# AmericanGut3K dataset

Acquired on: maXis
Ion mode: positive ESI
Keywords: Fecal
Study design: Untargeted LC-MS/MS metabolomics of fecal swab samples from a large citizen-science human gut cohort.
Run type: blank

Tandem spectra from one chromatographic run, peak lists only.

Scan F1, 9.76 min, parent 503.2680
87.0423,31%
107.9672,37%
125.0292,45%
177.1125,33%
204.1367,42%
226.9400,37%
292.2233,40%
334.0918,28%
337.1534,34%
342.7675,39%
343.1241,34%
366.8065,30%
399.2287,31%
411.1083,39%
457.2715,100%
459.1867,42%
459.8050,34%
462.8831,31%
497.8410,34%
501.2720,34%
501.3365,84%
501.3844,72%

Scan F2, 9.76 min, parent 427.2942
80.9444,4%
89.0585,3%
90.9743,8%
111.1145,6%
177.0409,4%
183.9308,5%
190.9007,11%
242.2854,5%
243.2824,5%
258.8804,7%
312.2588,4%
343.1263,5%
365.1910,4%
369.1891,4%
385.7346,4%
408.3317,5%
411.2655,4%
425.2710,6%
427.2991,100%

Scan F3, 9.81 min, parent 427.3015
82.9387,8%
90.9741,16%
177.1137,4%
225.1924,4%
243.2433,4%
258.8864,4%
261.0721,5%
272.1688,6%
311.1311,4%
311.2951,7%
355.2334,7%
367.1807,5%
424.2155,4%
425.1214,12%
425.1865,7%
425.2878,4%
427.3056,100%

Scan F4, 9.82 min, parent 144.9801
121.9647,100%
126.9654,4%
131.9601,34%
132.9576,5%
144.9827,27%

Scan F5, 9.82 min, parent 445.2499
90.9746,24%
98.1032,21%
107.9702,18%
116.0736,18%
119.0952,21%
165.0926,20%
216.9233,18%
233.1814,13%
292.8435,14%
296.3235,14%
304.9832,14%
305.1701,21%
374.9829,13%
399.2319,28%
417.2482,16%
425.3584,21%
442.4241,13%
443.0207,18%
443.2083,15%
443.2402,21%
443.3080,89%
443.3369,100%

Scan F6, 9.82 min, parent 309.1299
80.9437,6%
90.9710,5%
124.1105,8%
127.1506,10%
155.0697,8%
172.9765,7%
181.9252,8%
247.0831,6%
268.2945,7%
293.2787,11%
307.1349,9%
307.2010,7%
309.1313,100%

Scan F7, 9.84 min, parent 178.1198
119.0492,13%
148.0869,5%
178.1225,100%

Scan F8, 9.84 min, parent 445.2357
107.9639,15%
118.0843,6%
162.9043,4%
195.0111,3%
226.9523,3%
301.1103,6%
377.2386,6%
399.2336,11%
400.2321,12%
403.9398,3%
443.2207,3%
443.2999,20%
443.3360,52%
445.2389,100%

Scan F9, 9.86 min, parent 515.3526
158.0234,6%
168.0766,4%
190.9031,10%
216.9249,4%
217.1252,4%
263.1442,5%
272.2774,5%
300.7852,4%
312.0387,4%
343.8662,5%
345.1338,4%
352.9382,5%
357.0200,4%
411.1689,5%
411.2794,5%
459.1380,4%
467.2015,5%
473.7957,5%
512.5181,5%
513.4093,8%
513.5101,5%
515.3503,100%

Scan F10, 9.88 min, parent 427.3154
90.9610,54%
131.0886,46%
164.0446,100%
185.8177,56%
190.9012,49%
225.1003,56%
257.9569,73%
284.8259,44%
285.8239,49%
302.1392,51%
323.9770,39%
326.7513,88%
356.3304,54%
361.2325,49%
382.9281,61%
382.9911,51%
408.3640,49%
425.2029,41%
425.2325,39%
425.3744,66%

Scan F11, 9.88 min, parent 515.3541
115.0790,5%
175.0036,3%
177.1074,3%
181.9504,6%
185.9407,4%
188.9007,4%
219.0297,3%
270.8849,4%
290.8272,4%
308.9763,3%
385.2722,4%
411.2798,3%
469.3169,4%
471.3792,6%
475.3198,3%
478.2160,5%
512.3766,3%
512.4384,4%
513.2250,4%
513.3550,7%
513.5013,4%
515.3527,100%

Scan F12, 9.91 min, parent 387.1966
118.8813,3%
135.0809,3%
168.8891,7%
213.2328,4%
253.8406,4%
284.1478,4%
304.9763,4%
306.9831,3%
341.1463,3%
341.1884,11%
342.1894,4%
364.6608,5%
385.2586,22%
385.3010,7%
387.1996,100%

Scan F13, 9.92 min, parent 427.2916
85.0986,26%
90.9750,100%
97.0672,39%
123.1185,27%
239.1585,39%
256.9968,27%
258.8905,19%
259.1277,21%
311.1077,22%
343.1751,20%
355.1739,27%
364.0797,20%
368.9869,19%
383.0544,24%
417.8669,39%
420.8801,24%
424.4498,61%
424.4925,35%
425.1886,24%
425.2891,61%
425.3658,39%
425.4574,34%

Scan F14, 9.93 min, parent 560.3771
80.9487,44%
90.9761,69%
139.0729,37%
207.8767,25%
226.1214,35%
280.8889,27%
281.3038,30%
309.0229,25%
327.1682,28%
342.3166,28%
353.2284,33%
492.6736,67%
500.7579,37%
501.3934,28%
510.6105,27%
513.3826,33%
515.2181,30%
515.3175,100%
544.2234,42%
544.4772,28%
557.4102,30%
558.3784,35%

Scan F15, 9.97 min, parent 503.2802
90.9754,5%
95.0821,5%
140.0692,7%
229.8128,6%
231.1414,8%
261.1498,4%
284.9764,5%
337.1264,5%
340.2875,6%
353.3708,5%
363.0086,5%
365.2395,4%
399.2085,5%
417.2482,4%
429.2288,5%
438.1973,8%
457.2793,13%
458.2939,5%
459.0034,6%
501.3318,8%
501.3790,12%
503.2805,100%

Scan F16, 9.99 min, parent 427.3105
80.9479,28%
90.9750,100%
109.0977,29%
156.0516,19%
216.9216,20%
235.1291,31%
258.8787,13%
272.2017,18%
272.9405,20%
272.9939,15%
273.1166,16%
291.1877,24%
297.6975,28%
310.9564,18%
384.7445,14%
387.1741,15%
408.3391,18%
425.3365,24%

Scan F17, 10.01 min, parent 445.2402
80.9485,4%
85.0466,6%
89.0535,4%
107.9633,10%
175.0318,5%
190.9661,5%
207.1019,5%
275.0850,4%
283.9604,4%
304.9754,5%
341.1793,3%
342.1986,5%
350.9807,5%
383.3265,4%
399.2355,15%
401.2436,4%
404.9818,4%
442.3682,3%
443.2415,5%
443.2960,29%
443.3243,27%
445.2403,100%

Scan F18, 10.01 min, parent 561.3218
142.9361,4%
158.9642,7%
189.0393,4%
226.1221,4%
226.9476,10%
282.2746,11%
307.2052,4%
310.3073,15%
344.7658,5%
395.1504,4%
411.2794,7%
415.2546,5%
474.9643,4%
483.2510,5%
515.3259,5%
516.3344,4%
517.3232,4%
555.9476,5%
557.6140,4%
559.3794,100%
559.5204,25%
561.3238,74%

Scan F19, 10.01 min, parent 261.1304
90.9753,12%
107.9674,6%
217.1574,7%
233.0782,4%
243.0660,5%
261.1325,100%

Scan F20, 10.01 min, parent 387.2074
80.9423,14%
96.0888,14%
174.1252,14%
182.8655,17%
217.9249,12%
218.9103,8%
251.0653,8%
301.2478,10%
340.3458,11%
341.1915,68%
342.0085,12%
346.9804,12%
357.2220,11%
370.1436,15%
385.2172,12%
385.2585,100%

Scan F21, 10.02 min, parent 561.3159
80.9431,4%
90.9794,3%
157.1194,3%
166.0944,3%
175.1368,3%
184.8943,2%
190.8992,2%
226.9503,4%
281.2954,3%
282.2788,4%
310.3079,6%
437.1902,2%
457.2797,4%
500.9549,2%
515.2834,4%
515.3208,8%
518.9919,4%
541.5487,2%
548.9686,3%
559.1368,4%
559.3766,100%
559.5178,45%

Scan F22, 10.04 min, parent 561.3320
90.9724,4%
101.0605,4%
115.9590,4%
139.0712,4%
154.9656,4%
158.9664,5%
189.0098,4%
299.3045,6%
309.1612,5%
310.3097,9%
371.2333,4%
399.2234,4%
457.2852,7%
500.7958,4%
516.3078,6%
517.8621,4%
541.3896,4%
558.3827,4%
559.3343,8%
559.3802,92%
559.5203,25%
561.3238,100%

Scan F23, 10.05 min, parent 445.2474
107.9593,15%
123.9377,17%
133.0904,20%
175.0938,12%
177.0164,15%
198.9947,16%
257.0009,12%
317.2034,12%
319.1804,10%
328.9939,11%
341.1940,29%
354.2373,12%
365.9798,14%
399.2330,30%
400.2337,12%
400.9144,10%
401.2337,15%
418.2481,10%
420.9865,13%
422.2176,17%
443.1179,9%
443.3351,100%

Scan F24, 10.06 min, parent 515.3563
80.9459,73%
89.0584,57%
149.1318,50%
178.0868,54%
184.0144,41%
190.8981,61%
197.0461,55%
200.8853,39%
208.9678,38%
256.2645,36%
284.2623,38%
303.1168,39%
362.8277,71%
378.2570,36%
400.9099,36%
411.2838,43%
469.3102,41%
502.9380,41%
512.4638,43%
512.5119,100%
513.3344,41%
513.5013,77%

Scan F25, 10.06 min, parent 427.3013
90.9613,3%
90.9758,18%
107.9676,5%
133.9823,3%
163.0024,7%
190.9024,4%
190.9795,4%
243.2902,3%
308.1557,3%
329.1227,4%
341.0331,5%
369.2145,5%
380.3634,5%
381.2082,5%
386.9806,4%
409.3901,3%
425.2898,8%
427.3034,100%

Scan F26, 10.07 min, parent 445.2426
107.9652,7%
161.0173,4%
182.0686,3%
209.0267,2%
214.9861,3%
216.0743,5%
219.0324,2%
284.8057,3%
325.2331,4%
340.9322,2%
341.1844,3%
341.2144,4%
372.2440,5%
378.2950,3%
386.2917,3%
399.2402,9%
400.2420,4%
404.9656,3%
440.3069,3%
443.2957,27%
443.3402,11%
445.2422,100%

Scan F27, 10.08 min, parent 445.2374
190.8989,2%
191.9026,2%
195.0962,3%
242.9241,3%
258.8844,2%
261.1706,4%
263.1670,3%
281.1844,3%
314.1448,2%
342.7796,3%
355.2332,2%
357.1823,2%
375.0639,2%
379.0310,5%
379.1645,2%
382.2567,2%
386.9890,4%
399.2372,5%
401.2451,5%
443.3030,22%
445.2397,100%

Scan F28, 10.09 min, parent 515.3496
89.0598,5%
115.9585,5%
173.1080,5%
185.1156,5%
209.0863,6%
245.8117,4%
275.1095,4%
311.1073,8%
349.1757,5%
353.2262,4%
381.1902,5%
381.3075,7%
444.9880,4%
458.4027,6%
459.1521,5%
474.9802,4%
496.3403,4%
499.3088,5%
512.4974,10%
512.9900,4%
513.3845,4%
515.3550,100%

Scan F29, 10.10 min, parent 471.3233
90.9778,5%
117.0889,6%
163.0310,6%
174.0107,3%
243.1272,4%
282.1971,3%
302.9766,5%
320.0776,3%
337.9821,3%
341.9389,4%
350.9638,3%
387.2083,6%
401.2856,3%
425.3441,3%
451.3555,3%
469.0727,3%
469.1529,3%
469.2097,4%
469.2670,5%
469.3434,7%
469.4260,4%
471.3259,100%

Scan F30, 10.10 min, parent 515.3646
151.9680,47%
180.0710,71%
213.1966,58%
221.1430,58%
256.2683,71%
276.1302,50%
331.1927,47%
344.1417,47%
345.6762,84%
361.0131,68%
404.9133,71%
411.2715,79%
428.2714,45%
445.2547,55%
466.9346,82%
467.3661,84%
469.3196,55%
470.9833,50%
473.2773,45%
513.2674,79%
513.3349,100%
513.4996,97%

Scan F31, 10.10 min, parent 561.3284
90.9768,5%
201.1286,4%
267.2629,4%
268.1280,5%
282.2841,5%
286.1303,4%
299.3071,8%
310.3061,4%
326.9471,4%
328.8388,4%
408.3021,4%
417.2571,4%
424.3076,5%
488.3174,4%
495.0199,4%
515.3196,7%
529.3239,5%
538.9627,5%
558.4940,5%
559.3791,76%
559.5143,27%
561.3251,100%

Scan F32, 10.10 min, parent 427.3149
90.9732,93%
184.8827,58%
213.1387,40%
216.9192,60%
257.0792,56%
275.1745,100%
291.2128,44%
303.0951,70%
304.9622,65%
386.9774,42%
406.9825,58%
408.3263,40%
410.9661,63%
425.2397,53%

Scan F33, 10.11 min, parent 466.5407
77.0824,68%
80.9478,70%
135.1171,84%
162.9925,57%
187.1465,62%
189.9666,78%
205.1941,54%
243.1199,73%
245.1346,84%
245.2069,49%
287.1603,54%
303.1369,54%
351.2165,51%
399.3191,100%
407.2055,62%
421.3516,84%
422.9636,49%
447.0058,68%
464.1912,49%
464.3777,49%
464.5097,65%
464.9740,59%

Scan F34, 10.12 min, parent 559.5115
85.0997,8%
87.0423,21%
175.1301,7%
205.0088,8%
218.8513,11%
222.9770,10%
226.0408,7%
289.8292,7%
315.1523,9%
330.8478,8%
389.2749,8%
469.3166,7%
510.8686,8%
515.3107,15%
518.9911,12%
519.3592,8%
540.9766,8%
556.4009,7%
556.8835,10%
557.3734,17%
557.5048,17%
559.5130,100%

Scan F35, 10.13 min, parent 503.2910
85.0277,30%
170.0850,23%
201.0761,30%
213.0101,34%
215.1059,29%
226.9566,38%
263.1603,28%
284.8076,24%
304.9886,28%
320.8549,21%
353.2263,25%
357.2604,23%
371.2080,23%
399.2324,46%
401.0609,34%
411.2673,41%
445.2702,28%
457.2873,41%
458.2798,24%
500.8828,24%
501.2822,25%
501.3317,100%

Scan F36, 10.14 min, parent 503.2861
124.1065,2%
198.0254,5%
216.9180,2%
218.9184,3%
277.1569,5%
336.2011,2%
370.9754,3%
399.2466,3%
400.2144,2%
400.2434,3%
415.2352,2%
432.9416,4%
433.0035,2%
434.9536,4%
457.2774,10%
458.2865,3%
459.2672,3%
499.8593,3%
500.3693,3%
500.9750,2%
501.3438,12%
503.2865,100%

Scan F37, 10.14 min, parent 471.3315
84.0414,5%
93.0665,5%
118.9750,5%
149.1316,4%
180.0817,7%
186.8852,6%
211.0184,4%
254.9767,4%
284.1772,3%
298.1553,5%
465.8042,4%
468.4244,5%
468.4663,5%
468.5524,4%
469.2167,5%
469.3102,11%
469.4143,6%
471.3281,100%

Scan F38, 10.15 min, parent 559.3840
158.9653,9%
215.1389,6%
225.0669,7%
252.8752,8%
267.0316,8%
299.1230,10%
315.1759,8%
328.2160,9%
353.2256,8%
372.2369,9%
391.1412,9%
427.2620,7%
449.2588,6%
452.8043,7%
458.2850,8%
469.3018,6%
515.3381,6%
540.2816,7%
556.3629,8%
557.2687,8%
557.3829,22%
559.3844,100%

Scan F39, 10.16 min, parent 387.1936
82.9418,3%
216.9160,2%
217.9305,2%
239.1455,2%
240.9675,2%
308.1350,2%
317.0891,2%
318.9351,2%
318.9928,2%
320.9596,4%
321.1498,2%
326.6553,3%
337.2055,2%
339.3212,3%
341.1951,7%
342.1955,3%
373.2378,2%
379.7871,3%
384.2439,2%
385.1748,2%
385.2527,35%
387.1993,100%

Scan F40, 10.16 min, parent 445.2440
107.9639,2%
175.0710,2%
184.8917,3%
187.1130,2%
208.1480,3%
212.1460,3%
229.1178,3%
242.9241,2%
266.8485,3%
277.0434,3%
289.0167,3%
300.0940,3%
316.9762,4%
320.9576,3%
384.8523,4%
399.1749,2%
399.2109,6%
399.2370,12%
404.9648,4%
442.9523,2%
443.3309,27%
445.2405,100%

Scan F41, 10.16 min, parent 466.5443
113.0052,48%
123.1178,70%
132.9828,48%
135.1152,50%
143.1024,37%
179.0652,50%
229.1836,39%
267.1350,63%
269.1921,59%
314.1818,57%
328.9942,39%
383.9724,35%
407.2046,39%
408.2294,80%
409.1486,43%
422.1641,54%
425.9047,39%
459.3139,59%
463.3084,54%
464.5266,100%

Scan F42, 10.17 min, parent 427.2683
90.9744,100%
179.0762,25%
199.0909,33%
201.0421,32%
206.8711,25%
221.0696,26%
234.0335,21%
242.8416,19%
243.9471,26%
245.0958,24%
257.1002,29%
271.1263,20%
313.3275,24%
341.1623,33%
362.2311,21%
372.1531,23%
381.2841,26%
411.2483,26%
424.9539,21%
425.1526,39%
425.1927,37%

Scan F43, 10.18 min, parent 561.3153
80.9466,6%
117.0890,6%
189.8764,4%
190.9012,4%
227.7843,4%
265.2496,6%
282.2803,15%
293.0915,4%
310.3143,4%
327.3453,4%
329.9678,8%
411.2620,5%
466.8907,4%
479.3264,5%
492.9583,4%
515.3183,14%
519.1657,5%
556.5463,4%
558.3649,8%
558.5054,9%
559.3837,100%
559.5161,40%

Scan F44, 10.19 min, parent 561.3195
90.9777,3%
107.9674,3%
158.9611,3%
165.0279,4%
174.1095,3%
193.0798,3%
222.9763,5%
282.2771,3%
293.0324,4%
298.9732,3%
330.8451,5%
393.9768,3%
426.2257,3%
457.2861,6%
515.3160,9%
516.3227,10%
518.9799,6%
558.4207,3%
559.3190,7%
559.3780,61%
559.5205,63%
561.3267,100%

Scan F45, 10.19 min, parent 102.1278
101.0701,21%
102.0906,9%
102.1256,100%

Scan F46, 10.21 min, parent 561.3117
90.9773,5%
129.0672,5%
132.9874,5%
158.9654,7%
233.1706,4%
234.9803,6%
263.1293,6%
282.2793,5%
299.3177,7%
310.3340,5%
319.0587,4%
348.1440,6%
354.2771,6%
354.9976,5%
380.0272,4%
383.2900,6%
465.7833,5%
471.3456,4%
473.2665,4%
515.3104,10%
559.3815,100%
559.5241,49%

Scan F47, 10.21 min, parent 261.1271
90.9745,23%
134.0309,4%
160.9658,4%
187.0336,4%
227.0259,5%
259.1172,4%
261.1299,100%

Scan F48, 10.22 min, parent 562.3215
189.0514,9%
257.1098,9%
281.2913,10%
281.7251,8%
282.2795,20%
307.2562,9%
395.2444,9%
457.2802,9%
466.5280,13%
469.3197,9%
479.0337,8%
495.2361,8%
515.3245,14%
516.3234,16%
550.2443,10%
559.1323,8%
559.3834,91%
559.5164,100%
560.3829,50%
560.5056,39%
560.7051,8%
562.3289,54%

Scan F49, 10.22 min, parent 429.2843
90.9740,22%
119.0852,8%
129.0896,8%
191.0815,8%
261.1605,5%
286.3106,5%
299.0645,6%
299.1166,6%
301.0489,5%
312.8375,7%
356.7735,6%
384.9811,5%
427.3044,100%
429.2788,61%

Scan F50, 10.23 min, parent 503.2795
107.9650,4%
173.1538,5%
201.9809,4%
293.0428,3%
333.1965,5%
336.9793,8%
337.0610,3%
369.1537,3%
387.2460,3%
399.2381,8%
437.1923,5%
438.2100,4%
457.2666,10%
458.2821,8%
461.9749,3%
464.9545,3%
465.0048,4%
500.3644,3%
501.3045,5%
501.3403,5%
501.3752,4%
503.2801,100%

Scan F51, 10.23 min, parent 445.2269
87.0463,17%
197.0178,12%
205.1097,11%
207.8405,12%
222.9794,16%
226.9496,12%
273.0701,14%
275.1188,9%
277.0575,9%
283.1536,9%
290.9525,10%
308.9784,21%
341.1382,10%
342.1867,11%
378.9778,13%
388.1949,10%
399.2180,12%
400.2381,8%
429.1220,12%
443.0130,11%
443.2991,63%
443.3315,100%

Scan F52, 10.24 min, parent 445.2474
80.9461,17%
90.9765,25%
107.9699,25%
187.0430,23%
191.0815,19%
208.9714,25%
269.7324,16%
274.0867,25%
303.1198,15%
318.2474,16%
341.1964,22%
360.9722,14%
376.1040,17%
378.9422,14%
381.0267,25%
399.2352,46%
400.2408,17%
400.9988,14%
429.0567,14%
442.3925,16%
443.2003,34%
443.3248,100%

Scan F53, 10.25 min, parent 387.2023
82.9439,7%
90.9755,6%
125.9510,5%
140.9808,20%
168.0752,6%
216.9262,5%
255.1581,4%
259.1219,4%
279.9961,7%
283.1375,5%
288.1324,6%
301.2001,5%
341.1935,10%
342.2059,6%
385.1760,6%
385.2558,41%
387.2016,100%

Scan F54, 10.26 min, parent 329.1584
90.9752,11%
155.0617,7%
180.9190,6%
189.0430,6%
204.0630,14%
207.1213,6%
230.1332,6%
237.1449,11%
244.9425,6%
259.0827,7%
311.1684,9%
312.3210,8%
327.0847,8%
327.2162,10%
329.1595,100%

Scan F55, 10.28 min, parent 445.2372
119.0848,6%
139.0704,4%
140.0703,11%
226.1141,5%
243.9296,5%
254.9987,3%
266.8952,5%
299.0573,4%
312.8323,4%
341.1938,3%
342.9052,6%
380.9722,5%
381.7073,4%
387.0058,4%
399.2367,11%
400.2324,4%
403.1917,3%
406.9916,6%
428.3268,4%
442.3676,3%
443.2939,30%
445.2392,100%

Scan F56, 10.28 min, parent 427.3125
90.9745,80%
121.0841,73%
132.9860,65%
133.0872,65%
140.9737,40%
155.0183,100%
158.9652,63%
178.8761,78%
190.9025,70%
226.9497,70%
261.1316,60%
331.8386,60%
359.1400,68%
366.7416,90%
367.3311,53%
383.2284,53%
408.3826,55%
408.9632,95%
410.9668,68%
425.0320,55%
425.1387,50%
425.2042,45%

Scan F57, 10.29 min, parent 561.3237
88.0484,4%
89.0593,3%
183.0552,3%
226.9523,6%
282.2731,5%
284.2859,3%
300.1440,3%
311.9706,3%
352.9597,2%
390.9858,3%
433.1462,3%
473.9785,3%
495.3462,2%
515.3237,8%
521.7695,4%
548.2341,3%
553.3951,3%
558.3957,3%
559.2900,5%
559.3764,71%
559.5131,33%
561.3267,100%

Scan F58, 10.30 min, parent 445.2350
80.9471,3%
82.9434,3%
107.9672,3%
162.0464,4%
208.0293,3%
261.0238,3%
266.0894,3%
302.1394,3%
341.1902,11%
352.8662,2%
361.1892,3%
365.1461,3%
381.2117,4%
389.7124,3%
390.2065,4%
390.7020,4%
399.2369,10%
409.3656,2%
413.3874,3%
443.2944,9%
443.3329,10%
445.2401,100%

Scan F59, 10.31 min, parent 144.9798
103.9513,2%
104.9572,2%
121.9654,100%
123.9474,1%
131.9611,51%
132.9655,2%
144.9820,39%

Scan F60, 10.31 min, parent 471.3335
90.9727,4%
95.0830,4%
119.0870,3%
177.1120,3%
203.1980,4%
226.9494,2%
229.1226,5%
273.7037,2%
336.8024,3%
399.1611,2%
402.8080,3%
416.9856,4%
423.9530,3%
427.2173,2%
446.9933,2%
468.3978,3%
468.5152,2%
469.1253,2%
469.1974,2%
469.3589,3%
469.7238,3%
471.3286,100%

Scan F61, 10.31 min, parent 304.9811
87.9748,29%
177.0554,25%
179.0306,41%
240.2692,22%
262.8885,29%
266.1005,25%
271.1155,22%
285.0721,29%
303.1007,32%
303.1365,100%

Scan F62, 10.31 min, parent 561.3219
90.9725,4%
158.9670,4%
162.9908,4%
223.0814,6%
271.1090,4%
282.2816,8%
310.3277,6%
322.9851,5%
360.9907,4%
415.2216,5%
435.2264,5%
447.4143,5%
474.2777,4%
506.6114,5%
515.3220,19%
516.3232,8%
517.3141,4%
533.3229,4%
550.0356,5%
559.3801,100%
559.5161,42%
561.3219,97%

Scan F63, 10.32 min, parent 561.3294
81.0280,4%
87.0523,3%
134.9930,3%
183.0764,3%
222.9790,3%
233.1741,3%
281.3007,4%
282.2771,3%
310.3155,9%
347.1741,4%
393.2206,4%
411.2768,3%
437.1818,3%
457.2892,6%
493.3421,3%
496.9912,3%
515.3192,13%
521.0034,4%
558.4932,3%
559.3817,86%
559.5148,23%
561.3262,100%
